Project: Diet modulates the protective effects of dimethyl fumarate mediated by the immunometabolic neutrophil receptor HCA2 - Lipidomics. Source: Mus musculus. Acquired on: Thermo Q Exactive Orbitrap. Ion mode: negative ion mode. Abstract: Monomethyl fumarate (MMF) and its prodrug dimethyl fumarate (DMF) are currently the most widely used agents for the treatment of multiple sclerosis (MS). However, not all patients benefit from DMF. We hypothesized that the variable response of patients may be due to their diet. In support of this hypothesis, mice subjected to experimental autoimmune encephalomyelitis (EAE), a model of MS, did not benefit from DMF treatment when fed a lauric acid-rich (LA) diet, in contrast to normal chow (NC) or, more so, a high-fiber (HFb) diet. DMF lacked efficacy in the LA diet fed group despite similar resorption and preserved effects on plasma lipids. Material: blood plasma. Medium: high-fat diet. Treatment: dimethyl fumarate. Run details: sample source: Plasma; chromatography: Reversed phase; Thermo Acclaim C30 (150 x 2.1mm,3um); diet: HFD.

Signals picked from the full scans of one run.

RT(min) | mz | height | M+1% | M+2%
16.53 | 782.835 | 6.0e4 | - | -
16.53 | 1302.509 | 5.9e4 | - | -
16.53 | 874.867 | 5.7e4 | - | -
16.53 | 769.649 | 5.6e4 | - | -
16.53 | 466.939 | 5.5e4 | - | -
16.53 | 1330.215 | 5.5e4 | - | -
16.53 | 728.540 | 5.4e4 | - | -
16.53 | 1370.497 | 5.3e4 | - | -
16.53 | 850.822 | 5.3e4 | - | -
16.53 | 1340.245 | 5.2e4 | - | -
16.53 | 996.824 | 5.0e4 | - | -
16.53 | 953.699 | 4.7e4 | 56 | -
16.53 | 942.854 | 4.6e4 | - | -
16.53 | 1121.765 | 4.0e4 | - | -
16.53 | 390.375 | 4.0e4 | - | -
16.53 | 701.103 | 3.7e4 | - | -
16.57 | 826.597 | 4.8e5 | 48 | 13
16.57 | 826.680 | 4.1e5 | 50 | -
16.57 | 872.678 | 3.8e5 | 57 | -
16.57 | 894.585 | 2.2e5 | 60 | -
16.57 | 847.693 | 1.4e5 | 57 | -
16.57 | 791.539 | 1.3e5 | 44 | -
16.57 | 940.669 | 1.1e5 | - | -
16.57 | 729.547 | 1.1e5 | 47 | -
16.57 | 1032.653 | 6.9e4 | - | -
16.57 | 1008.660 | 3.7e4 | - | -
16.59 | 726.564 | 1.5e5 | 46 | -
16.59 | 964.663 | 1.1e5 | 61 | -
16.59 | 900.671 | 1.1e5 | 76 | -
16.59 | 781.511 | 1.0e5 | - | -
16.59 | 1213.766 | 8.0e4 | - | -
16.62 | 896.677 | 5.7e5 | 58 | -
16.66 | 782.608 | 2.8e5 | 37 | -
16.66 | 688.603 | 2.1e5 | 53 | -
16.66 | 1607.556 | 1.6e5 | - | -
16.69 | 710.631 | 7.0e5 | 44 | 15
16.69 | 1471.577 | 3.9e5 | 69 | 31
16.69 | 914.781 | 3.4e5 | 74 | -
16.69 | 1281.631 | 3.1e5 | 66 | -
16.69 | 876.612 | 3.1e5 | 44 | -
16.69 | 1080.642 | 3.0e5 | 47 | -
16.69 | 1539.567 | 2.6e5 | - | -
16.69 | 1349.619 | 2.6e5 | - | -
16.69 | 765.522 | 1.7e5 | - | -
16.69 | 1393.561 | 1.6e5 | 61 | -
16.69 | 944.597 | 1.5e5 | - | -
16.69 | 742.658 | 1.5e5 | - | -
16.69 | 680.620 | 1.4e5 | 51 | -
16.69 | 734.591 | 1.4e5 | - | -
16.69 | 784.501 | 1.3e5 | - | -
16.69 | 782.505 | 1.3e5 | - | -
16.69 | 748.542 | 1.3e5 | - | -
16.69 | 780.589 | 1.3e5 | - | -
16.69 | 914.688 | 1.3e5 | - | -
16.69 | 878.624 | 1.2e5 | - | -
16.69 | 1461.547 | 1.2e5 | 77 | 82
16.69 | 1012.586 | 1.1e5 | - | -
16.69 | 1243.652 | 1.1e5 | 70 | -
16.69 | 1031.733 | 8.6e4 | 92 | -
16.69 | 1311.643 | 8.2e4 | - | -
16.69 | 832.607 | 7.8e4 | - | -
16.69 | 1373.580 | 6.8e4 | - | -
16.69 | 1147.614 | 6.5e4 | - | -
16.69 | 962.689 | 6.2e4 | - | -
16.69 | 1206.591 | 5.1e4 | - | -
16.69 | 1689.557 | 4.6e4 | - | -
16.74 | 1335.602 | 7.9e5 | 78 | 25
16.74 | 1946.328 | 7.3e5 | 112 | 62
16.74 | 849.663 | 6.5e5 | 58 | 43
16.74 | 2014.315 | 6.2e5 | 106 | 61
16.74 | 873.710 | 5.8e5 | 60 | 15
16.74 | 1403.590 | 5.7e5 | 60 | 24
16.74 | 941.696 | 5.4e5 | 64 | 21
16.74 | 917.650 | 4.3e5 | 58 | 45
16.74 | 2082.300 | 4.0e5 | 131 | 96
16.74 | 1077.670 | 4.0e5 | 50 | 16
16.74 | 1145.658 | 3.8e5 | 46 | 21
16.74 | 876.680 | 3.8e5 | 50 | -
16.74 | 1053.626 | 3.7e5 | 62 | 53
16.74 | 1121.612 | 3.6e5 | 61 | 46
16.74 | 2150.286 | 3.6e5 | 108 | 65
16.74 | 1213.646 | 3.4e5 | 70 | 17
16.74 | 903.719 | 3.3e5 | 58 | -
16.74 | 1009.682 | 3.2e5 | 69 | 17
16.74 | 1189.600 | 2.7e5 | 65 | 44
16.74 | 2218.275 | 2.4e5 | 112 | 73
16.74 | 2762.003 | 2.0e5 | 92 | -
16.74 | 1216.614 | 1.9e5 | 69 | -
16.74 | 293.176 | 1.7e5 | - | -
16.74 | 2829.984 | 1.7e5 | - | -
16.74 | 862.657 | 1.7e5 | 51 | -
16.74 | 2072.269 | 1.5e5 | 74 | 69
16.74 | 1107.680 | 1.4e5 | 54 | -
16.74 | 1485.596 | 1.4e5 | 82 | -
16.74 | 2286.264 | 1.4e5 | 98 | 85
16.74 | 1039.693 | 1.4e5 | 60 | -
16.74 | 1868.313 | 1.3e5 | 64 | -
16.74 | 971.706 | 1.3e5 | 69 | -
16.74 | 2898.989 | 1.2e5 | - | -
16.74 | 1057.634 | 1.2e5 | - | -
